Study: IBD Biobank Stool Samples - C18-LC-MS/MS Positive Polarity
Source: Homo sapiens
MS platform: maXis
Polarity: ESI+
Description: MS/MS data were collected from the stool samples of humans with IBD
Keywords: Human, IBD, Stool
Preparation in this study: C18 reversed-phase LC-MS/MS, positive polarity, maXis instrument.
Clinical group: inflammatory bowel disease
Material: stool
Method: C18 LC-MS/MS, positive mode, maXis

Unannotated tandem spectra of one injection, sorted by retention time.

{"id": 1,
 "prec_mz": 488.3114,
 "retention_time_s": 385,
 "Mz": [95.0877, 117.0781, 119.0934, 142.0935, 147.1190, 154.0867, 163.0417, 177.1331, 183.0608, 213.1198, 227.1086, 227.1835, 240.1199, 286.8700, 310.9597, 312.1070, 317.2423, 326.8291, 335.2434, 341.1191, 355.2675, 372.2062, 376.0896, 388.7301, 412.2370, 413.2847, 415.0834, 431.2857, 441.1605, 453.2531, 453.8254, 465.2710, 468.2512, 470.2959, 481.7239, 488.3111],
 "relInt": [97, 85, 91, 97, 85, 93, 119, 177, 85, 82, 100, 88, 155, 88, 90, 100, 97, 97, 182, 100, 196, 92, 86, 101, 91, 147, 86, 193, 83, 86, 83, 109, 110, 96, 85, 999]}

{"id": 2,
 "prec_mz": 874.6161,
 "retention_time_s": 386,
 "Mz": [319.2449, 337.2568, 338.2622, 355.2672, 373.2785, 412.2890, 413.2937, 414.3000, 427.1953, 428.2065, 430.3009, 431.3043, 432.3104, 445.2058, 448.3123, 449.3175, 466.2023, 466.3217, 467.3276, 468.3296, 871.5139, 872.5211],
 "relInt": [56, 330, 53, 58, 46, 999, 234, 46, 38, 37, 894, 221, 50, 34, 213, 64, 81, 278, 86, 31, 55, 55]}

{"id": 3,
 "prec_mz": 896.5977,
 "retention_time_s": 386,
 "Mz": [355.2681, 373.2776, 430.3038, 488.3054, 489.3097, 490.3127, 491.3378],
 "relInt": [80, 61, 31, 999, 257, 44, 126]}

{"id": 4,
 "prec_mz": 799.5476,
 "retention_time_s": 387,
 "Mz": [97.0290, 110.0688, 141.0821, 148.1136, 149.1289, 159.0823, 159.1142, 160.0458, 164.1785, 189.1534, 195.1350, 232.1672, 235.1082, 245.1441, 247.1600, 277.1672, 295.2147, 303.1675, 314.1282, 335.1374, 353.2342, 355.2509, 356.2561, 357.2562, 371.2448, 372.2462, 373.2588, 374.2628, 387.1979, 389.2585, 390.2690, 395.1897, 395.2180, 414.2910, 600.2877, 757.4547],
 "relInt": [84, 71, 77, 83, 77, 100, 74, 72, 81, 73, 103, 72, 76, 134, 142, 72, 86, 97, 78, 75, 128, 999, 177, 103, 173, 143, 571, 180, 75, 114, 94, 71, 73, 103, 107, 74]}

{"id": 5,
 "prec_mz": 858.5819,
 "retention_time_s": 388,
 "Mz": [158.0763, 201.1567, 311.2672, 321.2471, 339.2562, 340.2578, 355.2526, 373.2571, 414.2861, 415.2867, 432.2975, 447.2573, 448.2609, 449.2637, 450.3057, 855.5018, 856.5102],
 "relInt": [36, 42, 31, 40, 78, 35, 58, 41, 653, 226, 132, 999, 327, 63, 38, 112, 65]}

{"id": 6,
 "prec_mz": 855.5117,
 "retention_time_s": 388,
 "Mz": [339.2570, 355.2483, 414.2879, 415.2929, 432.2960, 447.2569, 448.2612, 449.2647, 855.5020],
 "relInt": [49, 33, 282, 61, 59, 999, 300, 48, 186]}

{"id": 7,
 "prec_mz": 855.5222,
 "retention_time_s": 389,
 "Mz": [102.0636, 201.1551, 221.1350, 355.2470, 414.2834, 432.2976, 445.2480, 447.2567, 448.2576, 449.2559, 465.2314, 483.2424],
 "relInt": [56, 32, 34, 32, 184, 53, 33, 999, 278, 62, 51, 46]}

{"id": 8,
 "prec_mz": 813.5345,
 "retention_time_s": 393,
 "Mz": [245.1479, 253.1525, 271.1635, 317.2186, 335.2296, 336.2327, 353.2409, 354.2430, 355.2526, 371.2503, 372.2531, 373.2630, 389.2606, 390.2630],
 "relInt": [99, 37, 166, 55, 271, 64, 999, 225, 92, 453, 108, 42, 452, 95]}

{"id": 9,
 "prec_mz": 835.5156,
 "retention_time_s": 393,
 "Mz": [353.2395, 354.2430, 371.2495, 426.2428, 426.7458, 429.2522, 430.2551, 431.2588, 447.2612, 448.2641],
 "relInt": [70, 33, 39, 53, 33, 999, 222, 38, 153, 49]}

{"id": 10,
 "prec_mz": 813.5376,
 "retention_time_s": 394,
 "Mz": [245.1483, 253.1534, 271.1635, 272.1666, 297.1782, 317.2199, 335.2302, 336.2330, 353.2414, 354.2433, 355.2527, 371.2509, 372.2537, 373.2621, 389.2611, 390.2643],
 "relInt": [109, 37, 193, 31, 31, 69, 303, 72, 999, 248, 76, 468, 111, 43, 397, 105]}

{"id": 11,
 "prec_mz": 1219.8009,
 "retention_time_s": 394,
 "Mz": [245.1478, 271.1636, 335.2296, 336.2336, 353.2411, 354.2434, 355.2500, 371.2507, 372.2538, 389.2616, 390.2640, 391.2657, 407.2707, 795.5239, 813.5363, 814.5384, 815.5404],
 "relInt": [31, 61, 155, 36, 905, 230, 31, 444, 109, 999, 245, 32, 61, 41, 234, 107, 31]}

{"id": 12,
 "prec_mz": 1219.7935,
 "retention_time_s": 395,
 "Mz": [245.1479, 271.1619, 335.2282, 336.2309, 353.2390, 354.2415, 355.2480, 371.2487, 372.2522, 373.2594, 389.2591, 390.2625, 407.2683, 795.5197, 813.5303, 814.5341],
 "relInt": [36, 77, 154, 46, 916, 245, 44, 447, 112, 35, 999, 238, 80, 39, 166, 117]}

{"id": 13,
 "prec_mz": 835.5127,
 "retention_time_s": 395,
 "Mz": [353.2373, 354.2405, 426.2424, 429.2507, 430.2536, 431.2580, 447.2601, 448.2624],
 "relInt": [56, 34, 41, 999, 245, 45, 179, 54]}

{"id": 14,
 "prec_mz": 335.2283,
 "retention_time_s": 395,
 "Mz": [119.0829, 143.0792, 155.0818, 157.0982, 167.0811, 168.0874, 169.0952, 171.1106, 179.0810, 181.0970, 183.1108, 184.1138, 194.1056, 195.1081, 196.1158, 197.1277, 199.1432, 207.1110, 209.1263, 210.1312, 223.1398, 225.1545, 227.1371, 228.1380, 235.1408, 237.1565, 249.1579, 251.1686, 253.1523, 263.1728, 264.1738, 279.1664, 291.2016, 317.2195, 318.2197, 335.2259],
 "relInt": [84, 116, 120, 140, 85, 49, 51, 104, 65, 82, 299, 128, 71, 64, 51, 75, 92, 56, 999, 142, 69, 70, 425, 134, 94, 67, 64, 70, 112, 178, 52, 67, 158, 185, 87, 88]}

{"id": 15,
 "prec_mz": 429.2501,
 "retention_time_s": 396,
 "Mz": [119.0800, 131.0826, 133.0973, 147.1099, 155.0990, 157.0971, 159.1108, 160.1162, 173.1279, 187.1413, 197.1284, 199.1392, 211.1418, 225.1556, 226.1596, 227.1390, 229.1507, 230.1140, 245.1482, 247.1664, 251.0871, 252.1766, 255.1592, 299.1901, 335.2271, 336.2337, 337.2375, 353.2377, 354.2425, 355.2534, 371.2473, 373.2551, 409.1902, 410.1937, 427.2046, 429.2494],
 "relInt": [38, 27, 58, 27, 29, 45, 27, 26, 59, 28, 37, 26, 42, 24, 32, 34, 25, 29, 31, 26, 60, 34, 27, 27, 68, 91, 27, 120, 76, 43, 37, 36, 74, 32, 126, 999]}

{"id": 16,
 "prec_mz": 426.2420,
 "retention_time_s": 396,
 "Mz": [143.0796, 145.0975, 147.1134, 157.0968, 161.1266, 171.1121, 185.1281, 197.1264, 199.1437, 209.1257, 225.1576, 227.1351, 235.1415, 241.1507, 245.1456, 246.1484, 253.1520, 254.1555, 271.1611, 273.1738, 285.1783, 291.2026, 297.1789, 311.1902, 317.2166, 318.2212, 335.2278, 336.2312, 353.2379, 354.2421, 355.2477, 371.2480, 372.2523, 389.2574, 409.1919, 411.2128],
 "relInt": [140, 120, 66, 74, 91, 106, 109, 75, 134, 120, 130, 127, 75, 70, 295, 64, 98, 62, 175, 63, 177, 67, 107, 104, 306, 65, 416, 107, 999, 312, 111, 317, 66, 89, 134, 67]}

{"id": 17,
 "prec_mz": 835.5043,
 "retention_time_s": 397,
 "Mz": [353.2337, 429.2466, 430.2495, 431.2572, 447.2554, 448.2596],
 "relInt": [50, 999, 261, 72, 162, 43]}

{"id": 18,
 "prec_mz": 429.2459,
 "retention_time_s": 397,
 "Mz": [119.0822, 145.0982, 147.0381, 148.1098, 159.1126, 160.1133, 161.1298, 180.0921, 193.1123, 194.0999, 197.1254, 206.1076, 211.1395, 213.1568, 225.1243, 228.1408, 239.1124, 247.1627, 251.0829, 273.1860, 295.1963, 311.1845, 317.2134, 335.2271, 336.2344, 353.2340, 354.2344, 355.2496, 356.2495, 371.2408, 373.2623, 409.1881, 411.2002, 413.2582, 427.2012, 429.2455],
 "relInt": [36, 36, 32, 32, 34, 38, 45, 33, 33, 34, 72, 30, 38, 35, 35, 37, 29, 34, 36, 30, 30, 45, 34, 59, 43, 151, 71, 64, 34, 74, 35, 75, 68, 35, 185, 999]}

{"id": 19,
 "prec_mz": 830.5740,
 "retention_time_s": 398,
 "Mz": [245.1529, 253.1557, 271.1657, 311.2000, 317.2250, 335.2333, 336.2371, 353.2451, 354.2497, 355.2596, 356.2648, 371.2553, 372.2563, 373.2665, 389.2662, 390.2700, 391.2737, 407.2758, 408.2828, 424.3022, 425.3028, 426.2542, 427.2406, 429.2588, 447.2679, 620.8811, 629.3870],
 "relInt": [100, 47, 118, 34, 41, 171, 110, 999, 267, 93, 33, 459, 122, 53, 640, 239, 35, 196, 75, 321, 90, 73, 44, 365, 68, 46, 42]}

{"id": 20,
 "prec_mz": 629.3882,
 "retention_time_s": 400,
 "Mz": [149.1352, 155.0851, 199.1475, 225.1611, 231.1724, 251.1788, 253.1963, 255.2092, 271.2028, 279.2107, 281.2244, 307.2412, 308.2466, 321.2544, 323.2659, 325.2519, 326.2567, 327.2606, 335.2343, 343.2626, 343.3100, 344.2639, 353.2445, 355.2558, 363.3057, 364.3025, 381.3139, 382.3178, 399.3232, 408.2412, 417.2465, 426.2592, 445.2245, 483.2615, 557.3430, 575.3594],
 "relInt": [62, 53, 89, 93, 71, 60, 67, 77, 96, 61, 203, 493, 74, 56, 54, 999, 322, 74, 56, 571, 57, 161, 156, 56, 234, 62, 249, 119, 159, 56, 85, 54, 54, 70, 91, 72]}

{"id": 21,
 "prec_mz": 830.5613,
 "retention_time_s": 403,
 "Mz": [197.1257, 235.1417, 245.1486, 271.1625, 272.1667, 297.1731, 297.2197, 311.1917, 317.2197, 335.2308, 336.2295, 353.2411, 354.2444, 371.2495, 371.3224, 372.2567, 373.2555, 389.2618, 390.2625, 391.0992, 391.2684, 407.2712, 423.2475, 424.2975, 424.8594, 425.3020, 426.2393, 426.3084, 426.7482, 427.2400, 429.2529, 430.2512, 445.2064, 447.2637, 629.8715, 813.5460],
 "relInt": [42, 39, 101, 130, 50, 43, 40, 61, 56, 331, 96, 999, 364, 663, 56, 139, 53, 773, 298, 39, 43, 88, 49, 413, 43, 105, 82, 46, 41, 51, 447, 42, 46, 86, 51, 44]}

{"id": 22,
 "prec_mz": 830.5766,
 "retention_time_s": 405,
 "Mz": [91.0513, 153.0957, 253.1535, 271.1711, 283.0095, 318.2255, 335.2369, 336.2409, 353.2467, 353.3181, 354.2519, 355.2550, 357.2763, 368.1257, 369.2366, 371.2578, 372.2590, 373.2746, 384.0688, 389.2682, 390.2709, 391.2725, 407.2793, 417.2526, 423.2630, 424.3051, 425.1639, 425.2138, 425.3053, 427.2429, 429.2612, 447.2694, 476.1805, 563.7542, 773.2613, 829.0278],
 "relInt": [48, 49, 69, 153, 48, 71, 268, 81, 999, 51, 329, 72, 75, 53, 47, 575, 156, 112, 65, 732, 141, 89, 254, 54, 55, 408, 50, 53, 107, 78, 336, 130, 53, 48, 61, 95]}

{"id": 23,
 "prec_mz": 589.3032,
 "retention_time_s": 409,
 "Mz": [102.0630, 111.0838, 133.0844, 136.0755, 165.0531, 174.0833, 180.1040, 182.0863, 227.1017, 243.1487, 284.1342, 295.1979, 299.1376, 300.1401, 301.1554, 337.2524, 343.1632, 344.1720, 355.2695, 359.8098, 361.2144, 362.1799, 387.1446, 464.2168, 465.2176, 483.2639, 491.7606, 496.2404, 502.3699, 511.1996, 518.3217, 525.9866, 537.8002, 557.7527, 587.2827, 587.3597],
 "relInt": [177, 156, 292, 186, 179, 149, 641, 257, 184, 170, 175, 204, 299, 200, 271, 370, 999, 475, 220, 163, 154, 172, 154, 253, 220, 214, 158, 163, 149, 237, 420, 165, 154, 165, 175, 239]}

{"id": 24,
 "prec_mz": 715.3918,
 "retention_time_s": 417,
 "Mz": [105.0669, 110.0719, 124.0792, 146.0932, 159.0923, 177.1095, 181.0616, 188.1052, 193.0558, 200.1504, 207.0909, 216.0992, 235.1267, 252.1042, 252.1346, 261.9187, 298.1366, 299.1380, 302.9991, 329.1854, 335.1288, 398.2434, 414.2775, 417.6601, 429.2662, 438.2581, 445.2231, 467.2457, 473.2357, 486.2896, 499.2018, 579.3511, 591.2748, 600.3309, 639.3576, 684.4150],
 "relInt": [237, 279, 358, 301, 175, 286, 197, 142, 189, 145, 189, 999, 145, 174, 227, 175, 154, 205, 140, 284, 132, 162, 157, 132, 159, 134, 149, 145, 132, 157, 230, 172, 139, 155, 132, 135]}

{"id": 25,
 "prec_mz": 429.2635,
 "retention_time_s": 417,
 "Mz": [93.0699, 105.0678, 115.0774, 119.0846, 139.1099, 145.1027, 147.1206, 152.1281, 157.1010, 159.1152, 161.9108, 169.0962, 175.1119, 185.1304, 190.1025, 192.0726, 201.1640, 210.1139, 211.1477, 213.1612, 223.1521, 238.1712, 251.1267, 264.1783, 278.9571, 292.1503, 292.2284, 299.0708, 305.2132, 306.2193, 308.1799, 319.2389, 353.2551, 410.2093, 413.3093, 429.2646],
 "relInt": [36, 54, 38, 54, 36, 91, 61, 38, 64, 52, 40, 36, 74, 59, 38, 38, 59, 40, 48, 58, 36, 37, 39, 37, 36, 41, 54, 38, 61, 36, 36, 61, 47, 37, 90, 999]}

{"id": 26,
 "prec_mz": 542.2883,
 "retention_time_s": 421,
 "Mz": [103.0371, 162.1117, 162.1437, 163.1155, 339.1727, 381.1867, 483.2108, 484.2191],
 "relInt": [35, 999, 31, 116, 44, 33, 114, 42]}

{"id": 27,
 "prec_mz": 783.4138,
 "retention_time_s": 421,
 "Mz": [121.1047, 133.0858, 139.0420, 158.1450, 158.8983, 159.1053, 160.0505, 166.0863, 173.0959, 173.1299, 177.1113, 184.0732, 191.1407, 194.8521, 203.1063, 243.0104, 271.1024, 287.0497, 305.0686, 341.2408, 343.2634, 353.2477, 355.2651, 357.2791, 371.2554, 371.2777, 373.2726, 441.8361, 469.2568, 489.2290, 493.1498, 506.2531, 577.2468, 607.8289, 695.9015, 783.4099],
 "relInt": [94, 147, 108, 116, 92, 100, 98, 109, 97, 146, 168, 98, 105, 97, 95, 111, 91, 100, 91, 137, 137, 122, 97, 144, 109, 129, 98, 101, 95, 92, 133, 111, 94, 104, 98, 999]}

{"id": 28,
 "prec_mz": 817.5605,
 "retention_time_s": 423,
 "Mz": [247.1620, 337.2434, 355.2539, 356.2561, 371.2471, 372.2523, 373.2644, 374.2664, 375.2696],
 "relInt": [54, 33, 521, 193, 70, 30, 999, 291, 65]}

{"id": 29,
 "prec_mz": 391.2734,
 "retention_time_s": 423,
 "Mz": [105.0666, 107.0820, 119.0824, 121.0976, 133.0974, 135.1130, 143.0819, 145.0977, 147.1124, 157.0979, 159.1117, 161.1277, 171.1126, 173.1273, 175.1420, 185.1256, 187.1420, 193.1178, 199.1417, 201.1570, 207.1324, 211.1411, 213.1573, 215.1742, 221.1474, 225.1588, 227.1714, 231.1665, 241.1890, 245.1476, 247.1641, 259.1618, 261.1776, 355.2538, 356.2571, 373.2642],
 "relInt": [84, 114, 103, 69, 138, 76, 73, 210, 298, 65, 189, 252, 68, 68, 129, 103, 61, 73, 155, 66, 188, 114, 298, 72, 75, 64, 70, 121, 72, 114, 106, 145, 82, 999, 190, 93]}

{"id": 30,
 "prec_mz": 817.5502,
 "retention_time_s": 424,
 "Mz": [213.1540, 245.1432, 319.2281, 337.2384, 338.2411, 355.2520, 355.8663, 356.2528, 357.2545, 373.2605, 374.2621, 375.2635, 391.2676],
 "relInt": [38, 68, 42, 119, 34, 999, 51, 775, 91, 888, 474, 61, 52]}

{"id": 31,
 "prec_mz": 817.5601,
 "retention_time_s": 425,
 "Mz": [159.1109, 213.1559, 241.1855, 245.1447, 247.1601, 259.1598, 261.1753, 319.2303, 337.2408, 338.2437, 355.2554, 355.8708, 356.2558, 357.2567, 373.2635, 373.8948, 374.2651, 375.2666, 391.2710],
 "relInt": [41, 56, 35, 126, 42, 40, 30, 81, 210, 49, 999, 84, 959, 144, 975, 38, 666, 84, 73]}

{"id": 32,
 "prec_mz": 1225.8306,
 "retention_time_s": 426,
 "Mz": [337.2408, 355.2530, 356.2548, 357.2563, 373.2639, 373.8940, 374.2651, 375.2672, 391.2707, 392.2735, 781.5338, 799.5448, 800.5476, 817.5573, 818.5591, 819.5600],
 "relInt": [38, 849, 372, 38, 999, 34, 674, 70, 166, 35, 45, 159, 76, 358, 271, 81]}

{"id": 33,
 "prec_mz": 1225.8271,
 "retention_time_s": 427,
 "Mz": [337.2401, 355.2519, 356.2541, 357.2566, 373.2625, 374.2640, 375.2657, 391.2698, 781.5327, 799.5422, 800.5452, 817.5551, 818.5575, 819.5585],
 "relInt": [33, 794, 290, 34, 999, 498, 55, 124, 40, 114, 51, 342, 198, 59]}

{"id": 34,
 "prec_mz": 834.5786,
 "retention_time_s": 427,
 "Mz": [337.2385, 355.2502, 356.2529, 373.2603, 374.2625, 375.2658, 391.2686, 426.3056, 427.3081, 431.2603],
 "relInt": [35, 999, 251, 910, 201, 30, 72, 255, 65, 111]}

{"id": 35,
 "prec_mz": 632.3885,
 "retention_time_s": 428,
 "Mz": [159.1098, 161.1256, 213.1542, 245.1434, 319.2309, 337.2381, 355.2494, 356.2525, 357.2565, 373.2585, 374.2621, 429.2133, 447.2248, 448.2277, 465.2351, 466.2368, 483.2424],
 "relInt": [31, 33, 47, 69, 39, 53, 999, 309, 57, 174, 31, 65, 446, 104, 434, 123, 82]}

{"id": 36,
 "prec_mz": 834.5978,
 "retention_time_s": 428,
 "Mz": [337.2471, 355.2586, 356.2619, 357.2641, 373.2687, 374.2716, 391.2789, 426.3159, 427.3180, 431.2704],
 "relInt": [39, 999, 247, 36, 898, 193, 75, 261, 60, 121]}

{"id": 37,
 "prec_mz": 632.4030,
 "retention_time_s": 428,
 "Mz": [159.1155, 213.1580, 245.1506, 337.2468, 355.2582, 356.2603, 357.2647, 373.2683, 428.2602, 429.2253, 447.2352, 448.2375, 465.2449, 466.2502, 483.2530],
 "relInt": [43, 32, 49, 40, 999, 290, 82, 119, 32, 58, 343, 109, 443, 101, 65]}

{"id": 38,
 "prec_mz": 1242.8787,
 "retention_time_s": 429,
 "Mz": [355.2579, 356.2604, 373.2688, 374.2708, 375.2733, 391.2776, 426.3149, 427.3182, 428.3194, 431.2702, 632.4020, 632.9059, 799.5593, 817.5702, 818.5734, 819.5757, 834.5953, 839.5511, 855.5165, 856.5176],
 "relInt": [433, 137, 999, 237, 45, 124, 840, 260, 34, 213, 45, 34, 57, 355, 181, 62, 34, 84, 64, 37]}

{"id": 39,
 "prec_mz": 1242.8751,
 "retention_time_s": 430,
 "Mz": [355.2566, 356.2601, 373.2670, 374.2704, 391.2764, 392.2800, 426.3139, 427.3167, 428.3200, 431.2683, 632.4024, 799.5592, 817.5679, 818.5732, 819.5700, 834.5968, 839.5495, 855.5143],
 "relInt": [410, 128, 999, 260, 127, 39, 949, 239, 50, 250, 35, 66, 337, 201, 70, 55, 85, 55]}

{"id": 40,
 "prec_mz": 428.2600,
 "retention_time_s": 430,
 "Mz": [105.0664, 107.0825, 119.0842, 121.0996, 131.0833, 133.0974, 145.0975, 147.1129, 159.1139, 161.1285, 185.1288, 199.1445, 209.1299, 213.1585, 215.1734, 227.1347, 227.1752, 241.1901, 245.1490, 247.1630, 254.1970, 261.1782, 273.1794, 319.2348, 337.2454, 355.2567, 356.2593, 357.2622, 373.2674, 393.2019, 394.2068, 411.2123, 412.2182],
 "relInt": [51, 42, 36, 30, 34, 40, 80, 59, 57, 63, 31, 113, 31, 94, 33, 47, 44, 38, 89, 45, 76, 55, 81, 41, 59, 999, 360, 65, 51, 70, 35, 205, 54]}
